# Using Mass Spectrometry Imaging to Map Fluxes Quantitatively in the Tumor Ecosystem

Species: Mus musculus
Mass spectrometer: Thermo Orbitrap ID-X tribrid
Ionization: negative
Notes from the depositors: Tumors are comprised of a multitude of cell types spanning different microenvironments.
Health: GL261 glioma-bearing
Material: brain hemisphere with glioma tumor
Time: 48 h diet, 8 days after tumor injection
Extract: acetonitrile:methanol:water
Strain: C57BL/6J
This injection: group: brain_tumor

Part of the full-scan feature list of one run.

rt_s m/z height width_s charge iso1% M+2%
40 94.980 5.1e4 31 - - -
40 736.485 3.7e4 11 - - -
41 834.528 1.1e7 5 1 44 11
41 421.226 2.5e6 9 1 23 3
41 885.550 1.8e6 7 1 46 -
41 416.761 1.7e6 7 2 57 -
41 788.544 1.1e6 9 1 48 -
41 786.529 6.3e5 7 1 39 -
41 810.529 5.6e5 9 1 51 11
41 888.624 5.5e5 5 1 50 -
41 883.534 5.4e5 7 1 47 -
41 857.518 4.9e5 7 1 46 -
41 838.560 3.9e5 5 1 49 -
41 747.517 3.9e5 9 - - -
41 339.200 2.8e5 9 1 10 -
41 393.768 2.5e5 7 2 39 -
41 882.527 2.3e5 7 - - -
41 832.513 2.2e5 7 1 61 -
41 806.545 2.2e5 7 1 57 -
41 878.497 1.8e5 7 1 67 -
41 760.513 1.8e5 9 1 37 -
41 173.496 1.8e5 9 - - -
41 392.761 1.7e5 7 - - -
41 673.481 1.7e5 7 1 38 -
41 404.761 1.6e5 7 - - -
41 865.501 1.5e5 12 1 72 -
41 797.534 1.4e5 7 1 65 -
41 821.547 1.4e5 7 - - -
41 473.283 1.3e5 7 - - -
41 465.304 1.3e5 7 - - -
41 769.503 9.7e4 7 1 53 -
41 418.777 8.8e4 7 - - -
41 701.512 8.5e4 7 - - -
41 92.837 7.5e4 7 - - -
41 841.502 6.0e4 7 - - -
41 379.753 6.0e4 7 - - -
41 721.501 5.9e4 7 - - -
41 747.478 5.5e4 7 - - -
41 383.353 5.1e4 9 - - -
41 772.485 4.8e4 5 - - -
41 814.561 4.5e4 5 - - -
41 761.997 4.5e4 7 - - -
41 337.205 4.3e4 9 - - -
41 437.221 4.0e4 7 - - -
41 724.987 4.0e4 5 - - -
41 738.505 3.6e4 15 1 50 -
43 283.264 1.7e7 8 1 20 2
43 327.233 3.8e6 8 1 22 2
43 303.228 2.0e6 8 1 7 -
43 303.225 7.3e5 8 1 18 -
43 281.244 6.0e5 10 - - -
43 325.184 4.1e5 9 1 16 -
43 311.168 3.5e5 8 1 22 -
43 331.264 3.2e5 8 1 26 -
43 329.270 2.3e5 8 1 23 -
43 309.280 2.3e5 8 1 28 -
43 92.726 2.0e5 7 - - -
43 329.248 1.8e5 8 1 23 -
43 265.148 1.5e5 7 - - -
43 297.153 1.5e5 8 1 16 -
43 92.726 1.3e5 9 - - -
43 298.943 1.2e5 7 - - -
43 92.838 9.4e4 7 - - -
43 881.518 9.0e4 7 - - -
43 806.498 8.3e4 7 1 77 -
43 865.505 7.8e4 10 - - -
43 808.515 7.5e4 7 - - -
43 349.238 7.3e4 5 - - -
43 239.067 6.8e4 7 - - -
43 311.295 6.5e4 8 - - -
43 70.816 5.6e4 8 - - -
43 509.289 5.6e4 8 - - -
43 358.242 4.5e4 10 - - -
43 279.164 4.0e4 8 - - -
43 337.311 3.7e4 7 - - -
45 303.233 2.6e7 10 1 21 2
45 255.233 1.6e7 10 1 17 1
45 281.249 7.8e6 10 1 18 8
45 236.106 1.5e6 8 1 10 -
45 221.155 1.1e6 8 1 16 -
45 279.233 9.1e5 10 1 15 22
45 253.218 7.9e5 8 1 16 19
45 239.129 4.3e5 8 1 15 -
45 199.170 3.4e5 7 1 15 -
45 305.248 3.4e5 10 1 20 -
45 248.080 3.2e5 8 2 29 -
45 171.138 2.8e5 8 - - -
45 293.169 2.4e5 8 - - -
45 269.249 2.3e5 8 1 16 -
45 220.147 2.1e5 10 - - -
45 195.139 2.1e5 5 1 20 -
45 241.217 1.9e5 8 - - -
45 301.217 1.8e5 8 1 23 43
45 301.238 1.6e5 10 - - -
45 313.238 1.4e5 8 1 25 -
45 309.171 1.1e5 8 - - -
45 307.264 9.8e4 8 - - -
45 75.808 8.2e4 10 - - -
45 607.473 7.2e4 7 - - -
45 241.072 5.7e4 7 - - -
45 277.218 5.3e4 7 - - -
45 267.233 4.9e4 10 - - -
45 271.228 4.8e4 8 - - -
45 299.259 4.6e4 8 - - -
45 297.243 4.2e4 10 - - -
46 293.176 1.1e7 8 1 17 1
46 227.202 4.7e5 8 1 13 -
46 213.186 2.1e5 8 1 15 -
46 790.541 1.9e5 10 1 71 23
46 746.513 1.9e5 7 - - -
46 285.222 1.5e5 12 - - -
46 185.155 1.4e5 10 - - -
46 173.494 1.4e5 10 - - -
46 766.538 1.3e5 10 1 54 -
46 774.544 1.2e5 10 1 60 -
46 236.102 9.4e4 7 - - -
46 748.527 8.8e4 8 1 56 -
46 772.529 8.6e4 8 1 78 -
46 763.510 8.2e4 8 1 66 -
46 750.543 7.8e4 8 1 59 -
46 726.544 6.8e4 7 - - -
46 867.559 5.5e4 12 - - -
46 722.511 5.0e4 12 - - -
46 689.536 3.5e4 10 - - -
46 309.222 3.4e4 10 - - -
46 700.530 3.4e4 12 - - -
48 157.123 6.7e6 7 1 0 -
48 619.288 6.1e4 12 - - -
48 870.585 5.6e4 10 1 40 -
48 568.267 5.2e4 10 - - -
48 169.123 4.8e4 10 - - -
50 157.122 6.4e5 8 1 5 4
50 842.555 9.7e4 13 1 55 -
50 171.102 9.5e4 7 - - -
50 804.577 5.9e4 8 - - -
50 177.092 4.6e4 8 - - -
51 103.040 5.7e5 21 1 4 -
51 820.571 2.9e5 13 1 44 16
51 143.106 1.0e5 8 - - -
51 866.554 8.3e4 12 - - -
51 163.076 7.8e4 8 - - -
51 794.555 7.2e4 12 1 37 -
51 159.103 5.2e4 8 - - -
51 423.275 4.2e4 10 - - -
51 848.602 4.0e4 12 1 62 -
51 199.134 3.7e4 10 - - -
51 846.586 3.3e4 10 1 49 -
53 129.092 2.2e5 5 - - -
53 205.160 1.2e5 12 1 13 -
53 173.118 6.7e4 12 - - -
53 242.176 5.9e4 7 - - -
53 89.024 5.5e4 23 - - -
53 183.103 5.1e4 8 - - -
53 175.098 4.1e4 8 - - -
55 91.022 1.9e5 24 - - -
55 76.970 1.9e5 28 - - -
55 313.119 4.9e4 12 1 24 -
56 115.076 6.3e5 7 1 5 -
56 524.279 7.8e4 13 1 31 -
56 187.096 7.8e4 12 - - -
56 243.045 7.7e4 7 - - -
56 500.279 4.8e4 12 1 25 -
56 189.113 4.0e4 5 - - -
56 462.299 3.4e4 12 1 22 -
56 205.087 3.4e4 8 - - -
56 227.129 3.3e4 12 - - -
58 582.341 1.1e5 12 1 31 -
58 157.087 1.1e5 10 1 9 -
58 468.239 5.5e4 10 2 65 -
58 173.082 4.9e4 7 - - -
60 94.981 4.3e5 10 - - -
60 91.022 2.2e5 10 - - -
60 191.129 7.9e4 7 - - -
60 584.356 7.0e4 12 1 29 -
60 480.310 4.5e4 14 1 25 -
60 202.108 4.4e4 7 - - -
60 478.294 3.8e4 14 1 26 -
62 556.325 4.4e5 10 1 22 4
62 482.255 1.5e5 12 2 50 -
62 143.071 1.2e5 5 - - -
62 170.028 5.9e4 5 1 11 -
62 452.279 4.3e4 10 1 19 -
62 166.054 3.6e4 5 - - -
63 378.242 4.4e4 7 - - -
65 103.040 1.6e6 5 - - -
65 89.024 2.5e5 5 1 5 -
65 114.935 4.7e4 5 - - -
65 89.023 3.3e4 7 - - -
68 94.981 3.6e5 11 - - -
68 186.045 4.0e4 5 - - -
72 116.928 3.9e4 9 - - -
76 76.970 1.3e5 9 - - -
78 820.570 4.2e4 39 - - -
81 89.024 1.5e6 8 - - -
81 94.981 4.1e5 17 - - -
81 116.928 5.3e4 9 - - -
85 75.009 4.9e5 15 - - -
87 76.970 1.4e5 8 - - -
87 115.004 1.0e5 9 1 4 -
89 116.928 6.5e4 8 - - -
91 89.024 3.8e5 19 - - -
93 89.024 1.9e6 13 - - -
95 91.022 1.6e5 30 1 3 3
97 116.928 1.8e5 8 - - -
97 99.926 4.1e4 9 - - -
100 89.024 2.3e6 8 - - -
100 820.575 3.7e4 28 1 46 -
108 116.929 3.2e5 13 - - -
108 83.025 2.1e5 7 - - -
108 556.325 1.0e5 7 1 21 -
108 112.986 7.9e4 19 - - -
108 99.926 5.9e4 11 - - -
108 237.125 3.6e4 7 1 14 -
108 117.929 3.4e4 17 1 7 -
110 76.970 2.1e5 22 - - -
110 145.014 5.4e4 5 - - -
111 94.981 4.7e5 37 - - -
111 103.040 2.3e5 9 - - -
111 87.009 1.4e5 7 - - -
111 99.009 6.3e4 5 - - -
111 134.047 5.5e4 5 - - -
111 101.024 4.0e4 7 - - -
113 89.024 6.0e6 11 1 3 -
113 482.255 2.7e5 7 - - -
113 468.240 8.1e4 7 2 40 -
113 378.242 4.4e4 5 1 13 -
113 71.014 4.1e4 7 - - -
113 166.017 3.5e4 7 - - -
113 247.063 3.4e4 5 - - -
115 94.981 3.7e5 16 - - -
117 218.103 3.0e5 13 1 6 -
118 166.018 1.4e5 9 - - -
118 126.905 1.2e5 11 - - -
120 187.042 5.3e5 7 1 4 -
126 89.024 8.8e6 7 - - -
131 187.039 1.1e5 11 - - -
131 111.020 8.2e4 9 1 3 -
131 90.027 8.0e4 14 1 5 -
133 187.042 9.2e5 14 1 5 -
133 90.028 4.5e5 23 1 1 -
133 186.046 2.2e5 20 - - -
133 181.051 5.1e4 5 1 17 -
134 134.047 3.5e4 9 - - -
136 89.024 1.2e7 14 1 0 1
138 181.051 9.4e4 5 1 9 -
140 103.040 2.0e5 6 - - -
142 94.981 4.8e5 9 - - -
142 152.001 2.0e5 15 1 2 3
144 134.047 1.9e5 6 1 4 -
145 76.970 2.3e5 25 - - -
147 152.002 1.2e6 7 1 3 5
149 134.047 1.1e6 5 - - -
151 129.019 6.4e4 13 1 5 -
151 107.036 5.0e4 9 - - -
151 79.957 5.0e4 7 - - -
151 106.981 4.5e4 14 - - -
158 533.187 3.5e5 12 1 12 2
158 135.050 2.7e5 16 1 2 -
158 76.970 2.5e5 16 - - -
158 107.036 1.6e5 12 1 3 -
158 312.095 8.7e4 14 1 10 -
158 135.044 7.9e4 14 1 5 -
158 92.025 5.3e4 16 1 3 -
158 191.020 3.8e4 12 1 5 -
158 326.111 3.7e4 14 1 9 -
160 266.090 1.5e5 12 1 7 -
160 91.022 1.4e5 20 1 4 1
162 116.929 3.8e4 31 - - -
162 534.188 3.4e4 18 1 20 -
163 89.024 8.2e5 14 - - -
163 103.040 2.8e5 29 - - -
165 191.020 1.0e5 11 1 5 1
165 129.019 1.0e5 14 1 4 -
165 112.052 3.7e4 7 - - -
167 94.981 6.4e5 14 1 0 3
167 124.991 5.9e5 7 1 2 5
167 76.970 2.3e5 16 - - -
167 91.022 1.4e5 13 - - -
167 79.957 1.3e5 5 - - -
169 128.035 1.4e5 9 - - -
169 124.990 6.1e4 7 1 15 53
170 112.052 4.8e4 13 1 3 -
172 79.957 1.6e5 15 - - -
176 128.035 1.8e5 11 1 4 -
176 91.040 4.4e4 8 1 3 -
178 94.980 1.2e5 32 - - -
178 166.054 3.6e4 37 - - -
184 111.020 2.0e5 8 1 3 -
184 116.929 3.5e4 15 - - -
186 369.061 4.3e4 11 1 8 3
188 187.042 5.1e4 6 - - -
189 75.009 3.6e5 11 1 1 1
189 75.008 5.6e4 13 1 8 6
189 171.066 3.7e4 7 - - -
191 135.031 2.1e5 9 - - -
193 111.020 7.1e5 9 1 4 -
193 243.062 4.6e5 15 1 9 1
193 103.040 2.9e5 28 - - -
193 487.133 7.8e4 11 1 14 3
193 306.058 5.5e4 15 1 7 -
195 171.066 1.4e5 9 1 6 -
195 91.022 1.4e5 28 1 9 3
195 217.083 9.6e4 13 1 6 -
195 146.046 6.1e4 11 1 4 -
195 135.029 5.5e4 7 - - -
195 191.020 4.6e4 32 - - -
195 116.928 4.4e4 15 - - -
195 127.076 3.7e4 11 1 5 -
199 135.031 6.8e5 9 1 5 -
199 75.009 4.8e5 9 - - -
199 76.970 2.3e5 19 - - -
199 80.917 1.9e5 7 - - -
199 92.025 1.1e5 15 1 4 -
199 75.008 6.7e4 9 - - -
200 322.989 5.1e4 11 1 7 83
200 187.072 4.8e4 6 1 8 -
200 78.918 3.5e4 5 - - -
202 103.039 4.5e4 30 - - -
204 78.918 4.4e4 8 - - -
204 270.946 4.0e4 15 1 5 97
206 187.072 5.6e4 11 1 7 -
210 94.981 6.6e5 21 1 0 1
210 89.024 3.8e5 25 - - -
210 91.022 1.4e5 32 - - -
210 164.071 4.4e4 8 1 14 -
210 95.980 3.4e4 32 1 12 -
212 194.906 3.4e4 11 - - -
219 103.040 3.3e5 21 1 4 -
219 164.072 2.4e5 8 1 8 -
219 76.970 2.2e5 21 - - -
219 129.019 1.1e5 47 1 4 -
219 166.054 6.6e4 47 1 4 -
219 236.005 3.4e4 29 1 6 -
223 103.039 5.1e4 8 - - -
225 194.906 5.0e4 17 - - -
225 95.980 3.3e4 11 - - -
227 254.015 1.1e5 27 1 5 2
227 116.928 6.3e4 34 - - -
227 191.020 5.5e4 43 1 5 2
227 255.233 5.2e4 194 - - -
227 99.009 3.4e4 11 1 5 -
231 151.026 1.6e5 6 - - -
235 708.348 1.5e5 15 3 107 -
235 134.894 3.6e4 8 - - -
238 94.981 5.3e5 7 - - -
238 151.026 2.6e5 13 1 4 -
238 89.024 2.6e5 11 - - -
238 76.970 1.5e5 11 - - -
238 130.087 1.0e5 7 1 2 -
246 94.981 5.3e5 7 - - -
246 135.031 5.1e4 9 - - -
246 99.009 3.5e4 18 - - -
248 89.024 3.0e5 13 - - -
248 76.970 2.1e5 9 - - -
249 267.074 2.4e6 14 1 11 1
249 134.894 2.2e5 13 - - -
249 136.892 7.4e4 18 - - -
249 226.993 6.7e4 13 1 11 37
249 152.996 4.8e4 22 1 4 11
251 303.050 2.0e5 11 1 8 27
251 267.069 1.9e5 11 1 14 7
251 208.986 9.0e4 27 1 6 32
251 267.067 6.0e4 9 - - -
251 89.024 5.4e4 7 - - -
251 226.013 5.1e4 18 1 7 -
251 571.131 4.6e4 7 1 23 28
251 76.969 4.0e4 7 - - -
253 226.993 1.2e5 7 1 6 20
253 94.980 9.2e4 7 - - -
255 226.996 1.3e6 14 1 6 29
255 173.057 6.7e4 7 1 7 -
255 173.009 5.0e4 7 - - -
255 96.970 4.6e4 14 - - -
255 142.998 4.2e4 22 - - -
256 76.970 1.8e5 18 - - -
256 129.019 1.1e5 56 - - -
256 135.030 7.3e4 9 1 17 -
256 99.009 5.8e4 28 - - -
258 94.981 4.9e5 20 - - -
258 111.009 3.4e4 46 1 6 -
260 226.997 1.2e6 9 1 6 1
260 135.030 3.2e5 11 1 4 1
260 96.970 5.5e4 9 - - -
260 142.999 4.5e4 9 1 5 -
260 119.035 3.9e4 7 - - -
260 149.046 3.4e4 9 1 4 -
262 173.009 1.3e5 9 1 5 -
262 147.030 4.3e4 18 - - -
264 94.980 4.5e5 7 - - -
268 191.020 7.2e4 13 - - -
268 163.061 3.5e4 11 1 5 -
269 94.981 6.5e5 13 - - -
269 148.044 6.7e4 9 - - -
271 179.056 7.5e4 13 - - -
273 103.040 2.8e5 13 1 4 -
273 89.024 2.8e5 10 - - -
273 76.970 2.0e5 36 - - -
273 254.015 1.4e5 57 - - -
273 191.020 8.5e4 15 1 6 -
273 154.947 4.2e4 10 - - -
